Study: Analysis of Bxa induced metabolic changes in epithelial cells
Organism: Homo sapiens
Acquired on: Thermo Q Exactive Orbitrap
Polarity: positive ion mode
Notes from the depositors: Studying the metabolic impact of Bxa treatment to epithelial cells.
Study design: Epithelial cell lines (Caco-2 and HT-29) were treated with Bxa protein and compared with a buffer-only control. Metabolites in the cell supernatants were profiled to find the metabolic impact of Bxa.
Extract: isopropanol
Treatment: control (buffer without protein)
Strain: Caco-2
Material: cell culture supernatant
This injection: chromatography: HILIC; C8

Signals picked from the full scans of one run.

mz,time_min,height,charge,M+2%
315.127,7.51,2.1e4,-,-
451.102,7.51,1.8e4,-,-
641.049,7.51,1.1e5,1,4
712.122,7.51,9.0e4,1,6
709.036,7.51,7.0e4,-,-
780.109,7.51,5.1e4,-,-
196.097,7.51,2.8e4,-,-
713.665,7.52,3.0e4,2,-
648.224,7.52,2.5e4,-,-
504.266,7.52,2.5e4,1,-
783.195,7.52,8.4e4,1,-
645.678,7.52,3.6e4,2,-
784.738,7.52,2.7e4,2,-
678.128,7.52,2.0e4,-,-
715.208,7.53,1.4e5,1,-
786.281,7.53,4.2e4,1,-
681.214,7.53,3.6e4,2,-
611.684,7.53,3.1e4,1,-
749.202,7.53,3.0e4,2,-
119.083,7.53,2.1e4,-,-
715.710,7.53,2.0e4,-,-
579.233,7.53,1.9e4,1,-
647.221,7.54,9.5e4,-,-
575.130,7.54,7.9e4,1,-
440.173,7.54,7.7e4,1,-
370.102,7.54,5.6e4,1,-
679.671,7.54,3.5e4,1,-
750.745,7.54,2.8e4,2,-
124.100,7.54,2.1e4,-,-
716.751,7.54,1.9e4,2,-
791.245,7.54,1.8e4,1,-
610.141,7.54,1.7e4,2,-
309.162,7.54,8.3e4,1,-
723.258,7.54,2.7e4,1,-
445.137,7.55,5.5e4,1,-
238.088,7.55,4.2e4,-,-
652.185,7.55,3.3e4,-,-
377.149,7.55,5.2e4,1,-
513.124,7.55,3.8e4,-,-
584.197,7.55,3.5e4,1,-
516.210,7.55,3.5e4,1,-
655.271,7.55,1.8e4,1,-
374.063,7.56,3.4e4,-,-
306.075,7.57,1.7e5,1,-
442.051,7.57,2.9e4,-,-
581.111,7.57,2.4e4,1,-
510.038,7.57,2.1e4,-,-
86.096,7.58,1.8e5,-,-
171.084,7.58,1.7e5,-,-
192.061,7.58,2.7e4,-,-
353.135,7.58,2.2e4,-,-
158.027,7.58,6.6e4,-,-
150.058,7.58,3.5e4,1,-
134.117,7.58,2.2e4,-,-
165.113,7.59,3.0e4,-,-
170.085,7.59,1.8e4,-,-
148.097,7.59,4.4e4,-,-
162.076,7.60,4.7e4,-,-
260.186,7.61,1.2e5,1,-
635.880,7.61,1.7e4,1,-
525.375,7.61,3.3e4,1,-
614.341,7.61,3.1e4,1,-
141.000,7.61,2.6e4,-,-
702.864,7.62,1.1e5,1,-
770.851,7.62,9.5e4,1,6
118.123,7.62,6.7e4,-,-
546.354,7.62,6.7e4,-,-
83.060,7.62,2.6e4,-,-
736.858,7.62,2.0e4,-,-
140.068,7.62,1.7e4,-,-
634.877,7.62,1.6e5,-,-
330.301,7.62,2.5e4,1,-
192.063,7.62,2.1e4,-,-
552.403,7.62,1.9e4,1,-
199.189,7.63,3.8e4,-,-
250.178,7.63,3.8e4,-,-
194.154,7.63,3.2e4,1,-
167.154,7.63,1.9e4,-,-
608.877,7.63,1.7e4,-,-
566.455,7.63,3.0e4,1,-
100.112,7.63,2.5e4,-,-
399.251,7.63,2.5e4,-,-
134.060,7.63,2.2e4,-,-
316.321,7.64,1.1e5,-,-
166.086,7.64,7.1e4,1,-
289.293,7.64,5.9e4,-,-
232.917,7.64,2.4e4,-,-
164.930,7.65,4.1e4,-,-
526.432,7.65,2.5e4,-,-
482.406,7.65,2.3e4,-,-
142.948,7.65,2.0e4,-,-
438.379,7.65,1.7e4,1,-
171.186,7.65,3.6e4,-,-
146.980,7.65,3.4e4,-,-
120.081,7.65,3.0e4,-,-
294.155,7.65,2.4e4,-,-
74.096,7.66,1.2e5,1,-
202.078,7.66,3.3e4,-,-
718.838,7.66,3.2e4,-,-
544.339,7.66,2.9e4,1,-
786.825,7.66,2.2e4,-,-
164.128,7.66,2.0e4,-,-
446.888,7.66,1.9e5,1,5
514.876,7.66,9.2e4,-,-
582.863,7.66,6.6e4,1,-
650.850,7.66,4.2e4,-,-
572.371,7.66,4.0e4,1,-
262.180,7.66,3.5e4,1,-
247.129,7.66,3.3e4,-,-
272.186,7.66,2.9e4,-,-
438.206,7.66,2.6e4,1,-
228.196,7.66,2.1e4,-,-
734.812,7.66,1.9e4,-,-
130.159,7.66,1.9e4,-,-
300.004,7.66,1.7e4,-,-
310.913,7.67,1.4e5,-,-
530.850,7.67,8.8e4,-,-
522.356,7.67,7.5e4,1,-
598.837,7.67,5.4e4,-,-
313.999,7.67,4.5e4,-,-
550.387,7.67,3.5e4,1,-
666.824,7.67,3.3e4,-,-
462.862,7.67,1.8e5,1,14
174.938,7.67,1.6e5,-,-
106.951,7.67,9.2e4,-,-
546.823,7.67,9.1e4,-,-
178.024,7.67,5.9e4,-,-
614.811,7.67,5.2e4,-,-
266.152,7.67,3.7e4,1,-
682.798,7.67,2.6e4,-,-
180.904,7.67,2.5e4,-,-
228.069,7.67,2.3e4,-,-
478.836,7.68,1.8e5,1,18
630.785,7.68,5.3e4,-,-
480.345,7.68,3.5e4,1,-
698.772,7.68,2.7e4,-,-
329.973,7.68,2.7e4,-,-
192.040,7.68,2.1e4,-,-
782.734,7.68,1.8e4,-,-
562.797,7.69,9.3e4,-,-
646.759,7.69,6.2e4,-,-
730.720,7.69,3.1e4,-,-
714.746,7.69,2.7e4,-,-
564.796,7.69,2.7e4,-,-
648.757,7.69,2.3e4,-,-
798.708,7.69,2.1e4,-,-
732.719,7.69,1.7e4,-,-
578.771,7.69,1.2e5,1,34
196.878,7.69,3.2e4,-,-
662.733,7.70,7.0e4,1,39
746.694,7.70,3.7e4,-,-
278.870,7.70,2.7e4,-,-
748.692,7.70,1.9e4,-,-
594.745,7.70,1.4e5,1,41
610.719,7.70,1.1e5,1,42
678.707,7.70,8.2e4,1,45
694.681,7.70,6.3e4,1,50
762.668,7.70,4.3e4,-,-
778.642,7.70,3.2e4,-,-
568.340,7.70,3.2e4,1,-
570.356,7.70,2.8e4,1,-
764.666,7.70,2.8e4,-,-
208.014,7.70,2.7e4,-,-
780.640,7.70,2.3e4,-,-
530.754,7.70,2.2e4,-,-
446.793,7.70,1.9e4,-,-
362.831,7.70,1.8e4,-,-
542.732,7.71,1.4e5,1,51
374.809,7.71,1.3e5,-,-
294.844,7.71,5.6e4,-,-
252.046,7.71,5.6e4,1,-
376.807,7.71,4.9e4,-,-
626.693,7.71,4.4e4,-,-
212.852,7.71,4.3e4,-,-
606.296,7.71,3.4e4,-,-
201.089,7.71,3.3e4,-,-
210.882,7.71,2.4e4,-,-
166.951,7.71,2.1e4,-,-
710.655,7.71,2.1e4,-,-
628.692,7.71,1.9e4,-,-
462.767,7.71,1.9e4,-,-
683.772,7.71,4.2e4,1,48
667.798,7.71,4.1e4,-,-
515.849,7.72,1.8e5,1,33
599.811,7.72,1.0e5,1,39
531.823,7.72,9.8e4,-,-
583.837,7.72,9.0e4,1,34
193.998,7.72,7.9e4,-,-
615.785,7.72,6.4e4,1,50
567.863,7.72,4.5e4,-,-
608.312,7.72,4.0e4,1,-
533.822,7.72,4.0e4,-,-
767.733,7.72,2.7e4,-,-
751.759,7.72,2.6e4,-,-
651.824,7.72,2.6e4,-,-
735.786,7.72,2.3e4,-,-
669.796,7.72,1.9e4,-,-
699.746,7.72,1.9e4,-,-
174.896,7.72,1.9e4,-,-
756.825,7.72,1.9e4,-,-
447.862,7.73,1.7e5,1,37
499.876,7.73,1.4e5,1,29
688.838,7.73,2.0e4,-,-
436.953,7.73,1.5e5,1,29
520.915,7.73,6.7e4,1,35
646.289,7.73,6.2e4,1,15
604.876,7.73,3.2e4,-,-
199.973,7.73,2.2e4,-,-
415.914,7.74,1.7e5,1,22
504.941,7.74,1.4e5,1,31
572.928,7.74,6.3e4,1,33
588.902,7.74,6.1e4,1,34
719.342,7.74,4.0e4,1,-
656.890,7.74,4.0e4,1,32
672.864,7.74,3.6e4,-,-
630.315,7.74,2.8e4,1,-
740.851,7.74,2.2e4,-,-
593.968,7.74,2.1e4,-,-
674.862,7.74,2.0e4,-,-
546.354,7.74,5.5e4,1,-
577.994,7.74,5.4e4,1,24
510.006,7.74,4.5e4,-,-
661.955,7.74,2.6e4,-,-
618.258,7.74,2.3e4,-,-
151.951,7.74,1.8e4,-,-
745.916,7.74,1.7e4,-,-
488.967,7.75,1.2e5,1,24
494.032,7.75,8.8e4,1,22
640.916,7.75,3.1e4,-,-
551.889,7.75,2.2e4,-,-
651.046,7.75,1.9e4,-,-
247.991,7.75,1.0e5,-,-
478.058,7.75,7.6e4,-,-
472.993,7.75,6.4e4,1,12
483.901,7.75,6.3e4,-,-
562.020,7.75,5.8e4,1,22
556.954,7.75,4.1e4,1,22
546.046,7.75,3.2e4,-,-
645.981,7.75,3.2e4,-,-
630.007,7.75,2.8e4,-,-
729.942,7.75,2.3e4,-,-
713.968,7.75,2.0e4,-,-
703.368,7.75,1.9e4,1,-
540.980,7.75,1.9e4,-,-
635.072,7.75,1.8e4,-,-
719.034,7.75,1.8e4,-,-
582.296,7.76,1.3e5,1,-
399.940,7.76,6.4e4,-,-
584.312,7.76,4.3e4,1,-
462.084,7.76,2.9e4,-,-
644.273,7.77,5.1e4,1,12
467.927,7.77,2.5e4,-,-
457.019,7.77,2.3e4,-,-
315.978,7.77,1.6e5,1,8
305.070,7.77,4.7e4,-,-
349.885,7.77,2.0e4,-,-
383.966,7.77,1.8e4,-,-
530.072,7.77,1.8e4,-,-
566.322,7.77,1.7e4,-,-
389.031,7.78,9.3e4,1,8
338.976,7.78,8.0e4,1,16
333.911,7.78,7.8e4,-,-
406.964,7.78,5.9e4,-,-
701.352,7.78,4.6e4,1,-
717.326,7.78,4.0e4,1,-
401.898,7.78,3.4e4,-,-
480.016,7.78,3.0e4,-,-
417.872,7.78,2.3e4,-,-
548.004,7.78,2.2e4,-,-
490.925,7.78,2.1e4,-,-
323.002,7.78,1.9e5,1,14
544.339,7.78,1.6e5,1,-
628.299,7.78,5.8e4,1,-
265.923,7.78,4.5e4,-,-
464.042,7.78,4.2e4,-,-
474.951,7.78,3.4e4,-,-
448.069,7.78,2.8e4,-,-
335.014,7.78,2.7e4,-,-
232.017,7.78,2.1e4,-,-
685.378,7.78,1.8e4,-,-
390.990,7.79,9.9e4,1,17
548.312,7.79,8.3e4,1,-
249.949,7.79,6.7e4,-,-
510.356,7.79,5.8e4,1,-
458.977,7.79,3.9e4,-,-
532.030,7.79,2.6e4,-,-
100.076,7.79,2.2e4,-,-
469.886,7.79,2.1e4,-,-
542.939,7.79,1.8e4,-,-
307.028,7.79,1.8e5,1,7
317.937,7.79,1.5e5,1,13
88.039,7.79,3.8e4,-,-
385.924,7.79,3.3e4,-,-
324.960,7.79,2.7e4,-,-
392.948,7.79,2.1e4,-,-
460.935,7.79,1.8e4,-,-
176.092,7.80,1.4e5,1,-
232.058,7.80,1.2e5,1,-
293.012,7.80,1.1e5,1,8
308.986,7.80,8.6e4,-,-
375.016,7.80,8.5e4,1,-
291.054,7.80,6.0e4,-,-
188.068,7.80,3.6e4,-,-
434.053,7.80,3.0e4,-,-
450.027,7.80,2.8e4,-,-
444.961,7.80,2.3e4,-,-
297.058,7.81,1.2e5,1,-
320.076,7.81,6.5e4,1,-
233.975,7.81,5.1e4,-,-
376.974,7.81,4.7e4,-,-
359.042,7.81,3.0e4,-,-
319.040,7.81,2.6e4,-,-
518.014,7.81,2.4e4,-,-
301.963,7.81,1.3e5,1,7
277.038,7.81,5.5e4,-,-
361.000,7.81,5.2e4,-,-
345.026,7.81,2.2e4,-,-
218.001,7.81,2.1e4,-,-
369.950,7.81,2.0e4,-,-
443.003,7.81,2.0e4,-,-
146.118,7.81,1.8e4,-,-
164.128,7.82,9.6e4,1,-
196.868,7.82,2.3e4,-,-
428.987,7.82,1.8e4,-,-
558.296,7.82,7.1e4,1,-
285.989,7.82,5.1e4,-,-
546.296,7.82,3.6e4,1,-
677.295,7.82,2.6e4,1,-
542.323,7.82,2.3e4,1,-
180.894,7.82,2.2e4,-,-
453.912,7.82,1.9e4,-,-
520.340,7.83,6.3e4,1,-
661.321,7.83,4.9e4,1,-
645.347,7.83,2.7e4,1,-
72.081,7.83,1.0e5,-,-
618.258,7.83,5.8e4,-,-
675.336,7.83,4.7e4,1,-
123.055,7.83,4.4e4,-,-
508.340,7.83,3.4e4,1,-
691.310,7.83,1.9e4,-,-
152.071,7.84,1.3e5,-,-
255.098,7.84,1.1e5,1,-
150.112,7.84,1.0e5,1,-
172.094,7.84,7.4e4,-,-
156.042,7.84,3.9e4,-,-
118.065,7.84,3.2e4,-,-
310.913,7.84,2.2e4,-,-
437.207,7.84,2.0e4,1,-
226.952,7.85,1.0e5,-,-
104.107,7.85,3.0e4,-,-
659.362,7.85,4.3e4,1,-
90.977,7.85,3.7e4,-,-
158.964,7.85,3.5e4,-,-
146.980,7.85,3.1e4,-,-
378.901,7.85,2.2e4,-,-
462.862,7.85,2.2e4,-,-
264.181,7.85,2.0e4,-,-
171.085,7.86,1.3e5,1,-
300.004,7.86,4.3e4,-,-
194.118,7.86,3.4e4,-,-
619.261,7.86,2.0e4,-,-
602.284,7.86,1.7e5,1,-
645.326,7.86,3.4e4,-,-
670.271,7.86,2.9e4,1,-
727.350,7.86,1.9e4,1,-
586.310,7.87,1.9e5,1,4
629.352,7.87,6.1e4,1,-
654.297,7.87,4.0e4,1,-
697.339,7.87,4.0e4,1,-
148.097,7.87,1.1e5,1,-
532.281,7.87,9.4e4,1,-
359.021,7.87,6.8e4,-,-
343.047,7.87,4.8e4,-,-
374.995,7.87,3.1e4,-,-
244.154,7.87,2.9e4,-,-
317.916,7.87,2.9e4,-,-
291.033,7.87,2.8e4,-,-
470.050,7.87,2.5e4,-,-
427.008,7.87,1.9e4,-,-
369.929,7.87,1.8e4,-,-
120.102,7.88,1.2e5,-,-
301.942,7.88,1.2e5,1,14
516.307,7.89,9.4e4,1,-
480.959,7.89,3.0e4,-,-
584.294,7.89,2.1e4,1,-
233.954,7.89,1.9e4,-,-
530.359,7.89,1.9e4,-,-
538.038,7.89,1.9e4,-,-
635.031,7.89,5.9e4,1,-
275.059,7.89,4.8e4,-,-
464.985,7.89,4.2e4,-,-
508.377,7.89,3.7e4,1,-
360.958,7.89,3.6e4,-,-
591.989,7.89,3.3e4,-,-
217.980,7.89,3.1e4,-,-
412.972,7.89,3.0e4,-,-
160.108,7.89,2.9e4,-,-
649.067,7.89,2.4e4,-,-
524.001,7.90,4.6e4,-,-
746.061,7.90,2.4e4,-,-
